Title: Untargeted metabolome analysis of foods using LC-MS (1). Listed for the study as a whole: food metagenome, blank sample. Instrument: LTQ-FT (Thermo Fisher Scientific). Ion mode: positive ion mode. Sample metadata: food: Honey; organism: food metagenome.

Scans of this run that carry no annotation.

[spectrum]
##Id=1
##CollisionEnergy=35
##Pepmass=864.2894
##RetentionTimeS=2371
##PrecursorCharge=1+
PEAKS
530.4543=4
548.3356=13
682.4589=10
718.4172=100
828.2822=12
846.5090=8

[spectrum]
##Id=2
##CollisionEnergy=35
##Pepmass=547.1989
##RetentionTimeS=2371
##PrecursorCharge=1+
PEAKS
369.2206=13
387.2151=82
388.1648=4
429.3448=4
441.3040=5
458.1216=5
459.3203=40
488.5153=4
489.4001=28
490.3748=4
513.3694=6
531.2626=100
532.3242=9

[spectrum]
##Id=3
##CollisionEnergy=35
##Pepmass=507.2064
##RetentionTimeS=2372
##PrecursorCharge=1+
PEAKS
292.9637=5
311.3253=21
329.1898=10
347.1893=16
365.2571=4
437.4200=6
447.4138=6
455.1402=8
473.2714=23
489.6786=9
490.4621=30
491.2618=100
499.7739=4
500.3967=10

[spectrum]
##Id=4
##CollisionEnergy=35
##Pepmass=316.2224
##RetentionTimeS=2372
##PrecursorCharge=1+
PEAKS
156.9263=13
184.9611=100
298.0326=5

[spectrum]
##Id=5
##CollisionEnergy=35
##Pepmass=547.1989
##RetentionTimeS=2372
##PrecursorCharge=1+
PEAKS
369.1944=13
386.4131=12
387.3079=80
429.2721=7
458.2664=8
459.3224=38
460.3450=5
488.5732=6
489.3781=24
490.2880=5
501.3176=8
530.2464=8
531.3270=100
532.4357=9

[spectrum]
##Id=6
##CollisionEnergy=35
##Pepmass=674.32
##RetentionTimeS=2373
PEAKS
230.8365=9
268.3279=7
288.7068=14
324.9985=35
368.3828=7
461.4202=8
486.3589=58
487.1766=16
494.3480=18
512.2515=25
538.5137=6
539.3687=6
583.5709=9
656.5418=100

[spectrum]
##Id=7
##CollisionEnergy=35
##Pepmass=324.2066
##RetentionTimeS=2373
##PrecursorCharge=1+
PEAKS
268.1630=100

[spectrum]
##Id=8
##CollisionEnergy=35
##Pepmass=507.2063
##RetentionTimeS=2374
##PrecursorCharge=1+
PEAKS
311.1876=8
329.2380=14
347.3315=7
424.2753=10
425.5176=7
455.4041=12
466.7316=4
473.1417=14
490.0177=14
491.2834=100
496.5782=4
498.7191=5
499.9978=5
500.7564=5

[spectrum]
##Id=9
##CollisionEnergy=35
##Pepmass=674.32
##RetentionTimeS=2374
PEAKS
288.7962=13
324.9302=40
332.2767=11
361.1787=8
363.2166=10
476.1523=27
486.9149=89
494.3428=30
512.4669=15
557.5930=13
619.9673=8
627.7286=36
638.0291=12
656.2694=100

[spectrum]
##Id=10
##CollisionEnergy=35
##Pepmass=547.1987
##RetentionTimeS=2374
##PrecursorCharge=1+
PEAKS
369.1792=16
386.3968=13
387.3090=99
388.2393=16
429.4132=8
458.7593=14
459.4127=38
471.3477=10
489.3121=37
501.2776=10
513.3011=16
530.7100=13
531.3907=100
532.3065=21

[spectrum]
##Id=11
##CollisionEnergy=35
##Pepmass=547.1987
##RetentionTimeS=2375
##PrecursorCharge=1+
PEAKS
385.1550=53
386.2775=48
387.2397=100
428.3796=13
457.2557=55
458.2439=55
459.3359=36
487.3809=35
488.4495=31
489.3693=31
513.3714=11
529.2357=26
530.2679=89
531.2638=88

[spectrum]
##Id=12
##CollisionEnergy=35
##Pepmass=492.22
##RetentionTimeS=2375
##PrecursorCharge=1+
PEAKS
294.0961=10
311.1025=16
312.0103=17
329.0464=12
330.1355=76
347.1997=18
348.1765=24
372.0576=20
402.2617=9
438.1941=12
456.2116=41
473.6775=43
474.3790=100
483.3230=11

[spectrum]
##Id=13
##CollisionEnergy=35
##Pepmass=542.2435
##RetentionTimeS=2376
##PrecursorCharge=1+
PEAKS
395.4079=5
489.0768=70
506.3448=9
507.1472=100
524.4510=19

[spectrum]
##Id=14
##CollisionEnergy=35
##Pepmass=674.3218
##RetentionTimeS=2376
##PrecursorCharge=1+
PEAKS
324.9952=90
332.3347=16
384.7845=11
476.3036=25
494.3253=58
495.3146=9
512.1865=24
578.0146=8
610.0304=11
619.8563=20
629.8200=16
638.1835=13
655.6121=10
656.4742=100

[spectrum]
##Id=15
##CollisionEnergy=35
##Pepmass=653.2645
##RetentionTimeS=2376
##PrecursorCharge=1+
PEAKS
346.9273=15
472.9419=50
491.3985=25
559.6647=14
562.9586=16
571.5295=16
580.5153=15
590.4495=15
591.6898=16
593.3632=17
598.8788=19
616.7747=24
617.8283=24
635.3519=100

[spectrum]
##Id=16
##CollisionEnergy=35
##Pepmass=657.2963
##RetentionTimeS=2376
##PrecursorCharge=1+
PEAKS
412.4541=11
477.3256=19
486.8674=21
489.0674=11
495.2280=27
507.1700=16
584.6317=17
591.0026=20
597.1635=13
615.0434=11
621.2104=15
631.5760=11
636.2319=24
639.3221=100

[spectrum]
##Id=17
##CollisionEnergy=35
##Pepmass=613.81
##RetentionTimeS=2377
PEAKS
287.7378=17
410.4141=12
451.0486=20
452.5358=19
465.2477=12
505.4280=13
532.8637=15
550.6830=18
553.7436=23
570.7220=17
571.7313=22
595.2063=100
596.3925=39
597.2009=14

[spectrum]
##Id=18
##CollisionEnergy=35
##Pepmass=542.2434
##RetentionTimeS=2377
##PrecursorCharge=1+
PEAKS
452.8173=14
489.1377=61
506.3340=7
507.0953=100
523.7189=6
524.3351=30
525.2731=5

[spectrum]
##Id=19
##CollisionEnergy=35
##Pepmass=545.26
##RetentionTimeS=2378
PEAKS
298.2379=8
311.1323=14
365.6951=12
382.4226=12
445.1008=8
446.1862=8
472.9708=12
483.4769=12
492.1523=100
509.3694=55
510.2907=77
518.9149=19
527.3091=99
536.2979=61

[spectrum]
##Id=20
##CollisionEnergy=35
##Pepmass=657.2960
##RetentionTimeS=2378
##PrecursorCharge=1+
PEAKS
198.0054=33
346.3018=16
427.2382=29
446.2778=29
459.4151=17
476.8856=43
531.4308=23
567.1167=77
573.1823=37
614.4658=21
626.0093=22
629.7632=35
639.4559=100
640.3389=31

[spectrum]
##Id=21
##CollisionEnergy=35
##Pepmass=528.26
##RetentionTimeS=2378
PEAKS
323.2542=7
348.3734=100
366.4509=5
413.2883=5
430.1385=5
444.2477=19
492.9467=25
510.3412=58
517.8548=11
518.9973=10

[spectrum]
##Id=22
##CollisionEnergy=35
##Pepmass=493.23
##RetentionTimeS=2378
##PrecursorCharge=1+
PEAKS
277.2122=8
294.9404=12
313.1346=19
331.1796=75
349.1358=7
362.2634=10
376.4365=10
377.8656=20
456.9654=37
464.0374=13
466.3214=21
474.4653=22
475.3011=100
476.1125=10

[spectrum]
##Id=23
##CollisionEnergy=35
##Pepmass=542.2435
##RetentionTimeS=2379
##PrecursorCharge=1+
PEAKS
435.4874=4
453.1953=9
489.0443=75
506.9699=100
524.2805=18

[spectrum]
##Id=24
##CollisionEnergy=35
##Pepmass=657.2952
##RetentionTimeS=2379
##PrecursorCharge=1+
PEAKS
312.2177=9
420.2181=13
483.2022=10
513.6071=8
537.2655=10
543.3135=9
597.4612=17
603.2751=26
620.9086=36
630.5081=16
632.9689=12
639.3880=100
640.4232=15
645.6732=25

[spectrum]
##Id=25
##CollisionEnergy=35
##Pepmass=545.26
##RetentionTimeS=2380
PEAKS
322.1775=12
341.1896=18
425.2709=18
445.9006=10
455.4678=13
456.1697=10
464.2977=12
474.3896=29
491.9548=100
497.3621=20
507.6076=23
510.1181=50
527.3770=59
536.1180=34

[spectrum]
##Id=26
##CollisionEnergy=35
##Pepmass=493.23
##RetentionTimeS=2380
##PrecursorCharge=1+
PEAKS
187.0008=9
312.3673=14
313.3246=8
331.0616=60
360.2174=8
402.1133=10
433.3521=8
439.2282=12
457.3604=15
474.3204=14
475.3081=100
476.3275=9
481.6748=7
484.0875=14

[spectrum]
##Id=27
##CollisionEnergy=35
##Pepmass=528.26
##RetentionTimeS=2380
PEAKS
183.1486=13
246.0214=6
280.0714=7
331.2197=8
348.2905=85
366.2073=8
386.1992=5
444.1859=22
474.5386=11
475.2705=11
492.1517=13
510.3380=100

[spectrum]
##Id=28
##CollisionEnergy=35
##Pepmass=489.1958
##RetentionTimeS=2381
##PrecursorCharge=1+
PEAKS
165.0087=11
183.0399=23
200.9540=15
252.9839=6
278.7122=7
291.0463=52
309.1796=86
327.2137=100
345.0334=80
417.2334=10
435.1742=30
453.2368=73
470.5229=20
471.2866=78

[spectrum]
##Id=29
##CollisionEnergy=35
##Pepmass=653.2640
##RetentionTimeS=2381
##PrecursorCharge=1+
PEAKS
455.2324=16
473.1246=7
491.3143=12
538.0864=20
563.1010=20
569.4058=14
574.7314=16
599.5414=21
609.4341=8
617.0034=18
625.3012=11
634.6277=14
635.3196=100
638.5141=7

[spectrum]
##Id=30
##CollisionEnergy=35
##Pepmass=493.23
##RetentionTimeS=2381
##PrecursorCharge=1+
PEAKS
268.0782=10
295.2156=13
313.1318=16
331.2374=76
349.2596=6
392.8902=8
398.1379=8
402.3337=7
449.6853=16
457.2782=26
464.3554=9
475.1534=100
476.4314=7
484.2231=7

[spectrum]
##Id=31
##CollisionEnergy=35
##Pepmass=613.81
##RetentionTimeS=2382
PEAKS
432.2065=10
451.4248=12
452.3546=10
512.0753=15
530.2492=11
569.3915=16
570.5027=9
577.2073=19
582.8870=12
589.0073=9
595.3054=100
596.3738=50
600.3620=9
604.0159=32

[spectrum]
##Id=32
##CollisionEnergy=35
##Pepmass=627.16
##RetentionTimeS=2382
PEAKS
303.1758=35
345.1129=12
353.2171=10
438.7368=9
459.2679=13
464.4105=10
465.2612=32
569.1977=10
573.4691=14
590.4310=60
591.3083=26
608.2784=58
609.2385=100
611.6807=23

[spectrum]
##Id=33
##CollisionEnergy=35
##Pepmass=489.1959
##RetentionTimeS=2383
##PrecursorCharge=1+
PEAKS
165.0078=6
183.0495=17
200.9279=7
245.1259=5
290.9602=46
309.1680=63
327.0877=100
345.0934=55
416.9649=6
422.8987=6
435.1580=22
453.1823=61
470.3187=8
471.1853=68

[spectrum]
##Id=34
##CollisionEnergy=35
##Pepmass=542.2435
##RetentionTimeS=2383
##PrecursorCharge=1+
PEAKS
311.2629=9
344.6571=4
388.4286=4
473.2017=9
482.2805=4
490.3442=27
491.1003=100
507.4636=4
508.9503=94
525.9817=12
527.3916=5
535.9181=8

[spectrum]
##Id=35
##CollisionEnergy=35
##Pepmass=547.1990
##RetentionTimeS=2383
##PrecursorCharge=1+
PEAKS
385.2137=75
386.2490=5
427.2559=13
428.3574=4
457.2568=90
458.2709=9
487.3416=51
488.4360=6
529.2818=100
530.2382=7

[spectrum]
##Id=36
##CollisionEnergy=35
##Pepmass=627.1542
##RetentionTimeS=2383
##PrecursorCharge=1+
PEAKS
302.9261=45
411.2044=26
429.2466=15
447.2952=17
463.2740=17
463.9307=26
464.9453=40
480.3474=29
573.5931=26
590.4562=45
591.1862=49
608.3712=43
609.3953=100
617.9907=31

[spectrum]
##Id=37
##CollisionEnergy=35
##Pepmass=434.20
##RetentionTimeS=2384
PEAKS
162.8316=16
201.0367=10
216.8850=13
219.0597=7
222.8018=7
241.2156=13
254.9411=43
258.9643=67
276.9714=14
285.1288=56
294.9289=100
302.1813=17
398.1660=8
416.3363=45

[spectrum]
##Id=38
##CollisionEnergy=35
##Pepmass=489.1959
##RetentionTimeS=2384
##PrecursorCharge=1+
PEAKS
183.0679=32
227.1186=10
245.0376=9
263.1299=8
278.8475=6
291.0793=35
309.2112=78
327.1720=100
345.1454=82
411.1787=7
417.0370=8
435.0393=23
453.1438=93
471.1537=81

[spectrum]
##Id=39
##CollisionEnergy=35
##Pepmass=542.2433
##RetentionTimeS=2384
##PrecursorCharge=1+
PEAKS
311.2740=6
364.1971=4
364.8815=7
455.2078=9
473.0766=24
484.2623=5
491.0609=95
499.2828=5
508.1277=9
509.0627=100
526.1137=18
535.6575=13

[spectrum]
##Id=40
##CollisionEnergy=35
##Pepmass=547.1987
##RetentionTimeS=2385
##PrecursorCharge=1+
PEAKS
367.2260=6
385.2466=82
386.3087=7
427.2763=16
457.2610=91
458.3015=15
487.2967=49
488.4161=6
529.2557=100
530.2968=12

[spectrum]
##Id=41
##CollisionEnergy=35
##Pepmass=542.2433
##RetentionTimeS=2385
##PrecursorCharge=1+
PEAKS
343.2947=78
381.1956=11
441.2201=9
456.7517=16
483.3056=15
489.9366=60
497.2577=17
500.6783=9
507.4720=33
508.2167=59
513.0037=14
525.1777=100
531.4111=30
534.0851=28

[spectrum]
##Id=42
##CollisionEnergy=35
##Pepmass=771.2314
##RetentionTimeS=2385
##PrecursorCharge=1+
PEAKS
463.2579=31
609.1683=23
625.2514=100
753.0633=5

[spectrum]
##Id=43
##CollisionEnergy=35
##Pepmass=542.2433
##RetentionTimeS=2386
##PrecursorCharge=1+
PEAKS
163.8479=9
346.9661=5
364.9762=10
382.2220=8
454.7787=6
472.8657=8
491.1837=100
508.3862=24
509.0301=66
526.3297=30
535.7134=5

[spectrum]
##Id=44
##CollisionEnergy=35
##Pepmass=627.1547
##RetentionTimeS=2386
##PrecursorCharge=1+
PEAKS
303.1180=28
429.2697=13
446.7103=8
447.4083=15
464.1686=24
465.2719=79
483.4167=9
573.2925=12
590.4111=53
591.2834=43
599.3748=14
608.4247=96
609.4083=100
618.5275=15

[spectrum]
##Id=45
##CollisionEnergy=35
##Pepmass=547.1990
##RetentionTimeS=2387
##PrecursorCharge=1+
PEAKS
385.2988=81
386.3671=10
427.1258=13
457.2690=80
458.2881=13
487.2565=58
488.2891=11
511.2529=5
529.2361=100
530.4155=14

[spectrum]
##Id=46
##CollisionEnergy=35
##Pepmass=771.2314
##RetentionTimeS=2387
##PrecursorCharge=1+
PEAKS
463.1384=32
609.2697=17
625.1485=100

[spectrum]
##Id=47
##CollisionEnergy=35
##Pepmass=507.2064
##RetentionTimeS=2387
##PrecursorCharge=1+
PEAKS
346.1762=10
424.3568=40
454.3729=8
472.2449=10
490.2545=100

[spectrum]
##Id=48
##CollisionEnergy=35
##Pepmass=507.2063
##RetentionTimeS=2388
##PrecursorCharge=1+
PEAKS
309.1959=19
327.1170=13
344.2688=6
345.1437=11
453.1155=6
471.2328=6
488.4273=14
489.2260=100

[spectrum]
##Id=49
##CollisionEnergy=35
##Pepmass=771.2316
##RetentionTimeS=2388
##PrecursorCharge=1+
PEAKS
301.1048=4
463.1935=32
609.0981=16
625.1265=100

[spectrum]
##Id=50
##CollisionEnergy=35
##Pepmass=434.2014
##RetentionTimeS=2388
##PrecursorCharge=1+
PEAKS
144.8690=9
147.0232=6
201.0606=18
216.8835=15
218.9610=18
241.1635=9
254.9820=42
259.0540=43
277.1058=21
284.8543=59
294.8640=100
302.1252=6
415.3294=7
416.3037=25

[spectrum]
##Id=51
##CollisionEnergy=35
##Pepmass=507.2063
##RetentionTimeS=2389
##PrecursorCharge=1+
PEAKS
310.0298=6
346.2881=8
424.3638=74
454.2133=25
472.2419=10
490.1487=100

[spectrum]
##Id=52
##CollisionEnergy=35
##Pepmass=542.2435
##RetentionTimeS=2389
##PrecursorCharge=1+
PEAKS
269.2245=11
337.3925=14
343.2850=51
380.3208=11
381.4613=17
385.1776=15
416.4495=8
439.0580=14
454.5275=8
486.9583=14
490.3314=36
508.0011=95
524.6478=13
525.3975=100

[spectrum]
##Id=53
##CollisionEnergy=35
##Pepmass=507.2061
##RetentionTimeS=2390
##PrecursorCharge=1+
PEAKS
309.0898=9
327.0645=5
345.0974=10
452.8615=9
471.2769=14
489.1102=100
498.5594=6

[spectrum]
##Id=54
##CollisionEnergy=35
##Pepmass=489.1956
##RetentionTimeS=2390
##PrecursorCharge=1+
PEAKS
184.9840=11
203.0703=9
289.1241=6
293.2384=21
311.2119=70
329.2620=77
347.1348=51
376.1518=6
400.8956=8
437.3455=14
455.2424=69
472.4497=7
473.2767=100
474.3731=6

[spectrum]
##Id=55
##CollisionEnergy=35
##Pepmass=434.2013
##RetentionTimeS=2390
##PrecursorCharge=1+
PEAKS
162.8821=15
200.9914=13
216.9803=6
219.0350=17
240.9131=17
255.0231=47
258.9720=51
276.9593=18
285.0054=67
294.9582=100
302.0267=6
398.4224=7
415.4749=8
416.2935=33

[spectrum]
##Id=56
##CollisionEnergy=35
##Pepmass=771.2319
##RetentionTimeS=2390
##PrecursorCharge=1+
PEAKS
463.1171=20
464.1669=24
609.1192=9
610.2488=21
625.2647=44
626.2141=100
753.5290=5
754.4716=8
755.7956=7
761.2704=5

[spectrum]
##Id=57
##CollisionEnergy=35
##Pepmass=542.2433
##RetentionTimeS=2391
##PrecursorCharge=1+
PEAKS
233.0838=12
343.2644=100
363.1860=24
381.4604=11
455.4210=14
471.3500=12
484.4736=21
489.3708=30
490.2300=25
501.1163=22
507.2920=29
508.2536=32
513.5792=11
525.4196=53

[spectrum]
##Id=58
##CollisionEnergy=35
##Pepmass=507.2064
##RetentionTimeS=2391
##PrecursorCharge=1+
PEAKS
291.0524=6
309.1290=19
327.1926=19
345.1894=5
453.3532=7
471.1921=13
479.4292=4
488.5065=22
489.2358=100

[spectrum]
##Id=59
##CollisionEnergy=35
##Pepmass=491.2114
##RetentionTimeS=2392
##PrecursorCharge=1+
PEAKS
185.0208=18
202.9926=6
292.2823=9
293.1318=25
311.2487=88
329.1015=89
347.0484=36
427.0594=5
437.1810=14
447.4548=7
454.2394=7
455.2559=61
472.5296=40
473.2568=100

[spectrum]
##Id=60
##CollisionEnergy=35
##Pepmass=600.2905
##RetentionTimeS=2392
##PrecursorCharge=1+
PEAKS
504.2705=4
516.3714=28
528.3804=5
546.2573=39
564.4312=10
582.2852=100

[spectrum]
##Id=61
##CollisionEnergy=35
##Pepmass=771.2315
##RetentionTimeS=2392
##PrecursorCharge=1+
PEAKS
463.2051=11
464.2443=16
608.8362=5
610.0276=16
625.2982=35
626.2374=100
753.6295=6
754.4327=4
758.6628=8
759.5051=5

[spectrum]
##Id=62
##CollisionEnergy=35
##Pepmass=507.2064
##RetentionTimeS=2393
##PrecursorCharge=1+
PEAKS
346.3005=13
424.3515=61
448.2015=5
454.2094=12
459.2936=5
472.1757=28
489.5911=16
490.3334=100

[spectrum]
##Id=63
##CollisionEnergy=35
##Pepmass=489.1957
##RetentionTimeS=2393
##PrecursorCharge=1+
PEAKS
185.0993=8
203.0621=10
293.0939=15
311.2506=83
329.1229=70
347.0825=36
419.2047=7
437.3138=22
454.6574=6
455.2828=41
472.4093=20
473.2122=100
482.2847=5

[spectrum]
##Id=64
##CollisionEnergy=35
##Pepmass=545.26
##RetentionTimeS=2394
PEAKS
342.7914=9
383.2719=12
430.4295=10
438.0157=12
474.0661=9
489.1009=6
492.1556=100
501.1906=10
508.9758=22
510.0498=77
527.3179=38
528.2911=9
536.1509=14
536.8878=17

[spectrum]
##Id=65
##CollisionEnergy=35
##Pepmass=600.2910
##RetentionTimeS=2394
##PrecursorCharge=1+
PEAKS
504.3596=5
516.3093=28
528.2698=5
546.3535=45
564.3425=15
582.3194=100

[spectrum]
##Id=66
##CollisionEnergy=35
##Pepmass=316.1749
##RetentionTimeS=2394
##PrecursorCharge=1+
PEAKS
184.9620=9
262.7613=19
280.8350=15
288.2474=7
298.0938=100

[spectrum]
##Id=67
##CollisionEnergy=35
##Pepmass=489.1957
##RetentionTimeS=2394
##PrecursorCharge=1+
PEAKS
182.9236=7
200.8629=12
201.8961=8
282.2494=6
292.1896=7
310.2026=18
327.1692=18
328.1859=38
345.0671=14
346.1179=27
418.0022=6
436.0378=12
454.3233=37
472.1389=100

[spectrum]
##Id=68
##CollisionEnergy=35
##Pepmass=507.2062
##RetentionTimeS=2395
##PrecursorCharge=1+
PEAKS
293.2389=4
311.2018=18
329.2277=9
346.3938=8
347.0912=13
383.6887=4
424.2692=18
425.4628=15
455.3184=16
466.2413=4
472.7423=9
473.4119=18
490.2824=34
491.1544=100

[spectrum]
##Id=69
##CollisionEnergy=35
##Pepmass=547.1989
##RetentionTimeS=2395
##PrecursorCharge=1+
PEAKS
369.2665=5
387.2774=68
388.3889=5
429.3511=8
458.6672=4
459.2691=26
460.3099=4
489.2422=51
490.3134=6
531.2407=100
532.3527=6

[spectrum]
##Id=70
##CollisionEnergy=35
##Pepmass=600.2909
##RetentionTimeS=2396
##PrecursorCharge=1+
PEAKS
510.3830=6
516.3636=26
528.3871=7
546.3725=58
564.3464=22
582.3325=100

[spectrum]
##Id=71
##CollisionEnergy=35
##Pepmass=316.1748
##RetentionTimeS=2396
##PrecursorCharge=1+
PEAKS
185.0438=6
262.7050=9
270.2288=5
280.9403=18
288.1085=8
297.9680=100

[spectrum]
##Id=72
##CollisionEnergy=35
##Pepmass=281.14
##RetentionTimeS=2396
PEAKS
108.9793=5
121.1053=10
136.0199=6
191.2060=5
200.0900=12
214.8921=10
221.1539=6
235.0410=37
240.1635=8
245.0553=8
253.2201=11
262.8785=100
264.9067=7
272.0052=13

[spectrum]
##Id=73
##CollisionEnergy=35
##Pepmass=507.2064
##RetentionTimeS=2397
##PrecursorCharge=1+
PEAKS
311.2381=14
329.1926=11
347.0859=8
424.3310=31
425.3955=15
437.0091=5
455.2896=9
473.4340=15
490.2951=68
491.3021=100
499.8112=8

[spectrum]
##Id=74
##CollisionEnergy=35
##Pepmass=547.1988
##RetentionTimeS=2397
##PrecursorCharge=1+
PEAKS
369.3166=8
387.1675=90
388.3503=8
429.2500=11
459.2501=34
488.3470=6
489.2644=44
490.2017=5
513.4257=8
530.3100=5
531.3303=100
532.1996=7

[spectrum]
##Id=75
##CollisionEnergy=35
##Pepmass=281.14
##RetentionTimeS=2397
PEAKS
179.0306=5
200.1291=9
214.9877=5
225.1002=4
235.0256=49
245.2852=14
251.1139=8
262.9568=100
264.3088=5
272.1886=18

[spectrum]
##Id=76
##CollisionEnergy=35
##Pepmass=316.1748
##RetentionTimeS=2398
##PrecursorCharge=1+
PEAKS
281.0941=9
288.1057=4
297.9179=100

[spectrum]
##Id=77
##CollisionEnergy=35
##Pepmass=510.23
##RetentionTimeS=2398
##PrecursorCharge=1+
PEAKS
348.2545=17
424.4983=5
435.3624=4
438.4697=8
451.0051=7
455.7372=7
456.5162=9
464.1695=7
473.8243=18
474.4405=14
491.5732=13
492.2873=100
493.1613=7
501.5609=4

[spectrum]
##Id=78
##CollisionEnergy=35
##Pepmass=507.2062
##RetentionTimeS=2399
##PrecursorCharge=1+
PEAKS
311.2831=11
329.2618=6
347.3353=6
419.2119=5
424.3486=11
425.2631=10
449.1722=4
455.1875=12
463.3212=4
473.2940=19
490.2565=18
491.2580=100
500.2844=4

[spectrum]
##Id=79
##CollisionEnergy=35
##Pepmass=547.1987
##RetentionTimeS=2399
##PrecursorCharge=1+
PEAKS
369.3309=5
387.2266=77
388.3564=6
429.1708=6
441.3115=4
458.1934=4
459.3484=38
489.3742=47
513.3031=6
531.2623=100
532.3382=10

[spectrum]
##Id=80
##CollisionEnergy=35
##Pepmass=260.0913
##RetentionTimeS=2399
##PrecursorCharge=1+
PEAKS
103.0336=20
111.9263=100
130.9075=67
148.9462=25
214.1515=10
242.0319=9

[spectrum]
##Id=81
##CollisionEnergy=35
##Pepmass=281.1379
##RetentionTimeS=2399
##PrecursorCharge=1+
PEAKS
71.1011=4
135.1514=7
191.1328=7
200.0905=25
204.8684=7
221.1132=12
235.0506=29
236.1180=6
244.9282=6
250.2501=5
262.9877=100
263.8206=7
265.3257=4
272.1960=17

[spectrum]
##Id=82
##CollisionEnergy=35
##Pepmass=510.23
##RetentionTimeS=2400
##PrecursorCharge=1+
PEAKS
185.0672=4
330.3912=4
344.3884=5
348.3634=20
377.1921=5
399.0250=6
456.1084=7
474.1614=13
492.2235=100
493.4344=6
500.7167=5

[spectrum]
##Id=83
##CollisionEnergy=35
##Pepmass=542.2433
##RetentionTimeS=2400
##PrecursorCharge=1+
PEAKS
362.3615=4
488.9738=47
506.3225=11
507.1407=100
523.1793=5
524.2255=29
525.4461=4

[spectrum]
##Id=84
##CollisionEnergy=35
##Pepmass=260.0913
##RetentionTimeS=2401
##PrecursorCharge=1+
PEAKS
102.9787=24
107.0290=4
111.8998=100
130.9062=65
148.9109=26
214.1833=10
232.0673=5
242.2184=8

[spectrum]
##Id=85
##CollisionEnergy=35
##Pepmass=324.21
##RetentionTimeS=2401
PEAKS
268.2148=100

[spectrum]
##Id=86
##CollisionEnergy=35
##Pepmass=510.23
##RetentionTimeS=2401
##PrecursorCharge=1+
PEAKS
312.2924=13
330.3777=7
348.1142=18
384.4391=12
419.7578=5
426.3812=5
433.2551=4
444.1089=6
456.1526=9
466.3325=7
474.2427=12
491.3752=28
492.3633=100

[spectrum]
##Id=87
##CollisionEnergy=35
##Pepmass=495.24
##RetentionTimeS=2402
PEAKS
296.9185=22
315.1757=13
331.3037=15
332.9977=100
405.1800=21
435.1132=12
440.0774=16
449.4590=29
451.4549=11
459.1627=23
468.4571=23
476.3602=18
477.1510=97
486.7290=13

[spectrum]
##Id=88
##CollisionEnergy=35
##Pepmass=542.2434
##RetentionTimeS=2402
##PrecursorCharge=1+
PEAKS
362.3152=6
398.2027=7
435.3868=6
453.3014=8
489.0920=83
506.6590=51
507.2935=100
524.3063=50
530.4214=15

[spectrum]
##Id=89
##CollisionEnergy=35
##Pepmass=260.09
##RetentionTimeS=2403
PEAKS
103.0204=16
107.0224=8
111.9214=100
130.9366=86
148.9964=37
214.1559=7
231.9322=5
241.9780=14
251.7896=4

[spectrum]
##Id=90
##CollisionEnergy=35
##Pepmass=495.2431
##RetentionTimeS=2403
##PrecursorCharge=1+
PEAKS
241.1646=9
297.1649=13
315.1250=35
316.2845=12
327.1576=9
333.0468=21
423.0688=9
435.3465=18
459.1740=45
460.3760=11
464.3880=8
465.5167=24
477.3194=100
478.3360=40

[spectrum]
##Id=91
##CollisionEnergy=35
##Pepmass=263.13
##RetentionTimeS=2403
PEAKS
164.9606=12
173.0523=6
174.9715=5
189.1458=6
192.9869=6
199.1629=11
203.0744=16
217.0643=39
221.2158=13
227.0603=17
235.1274=33
245.1004=100
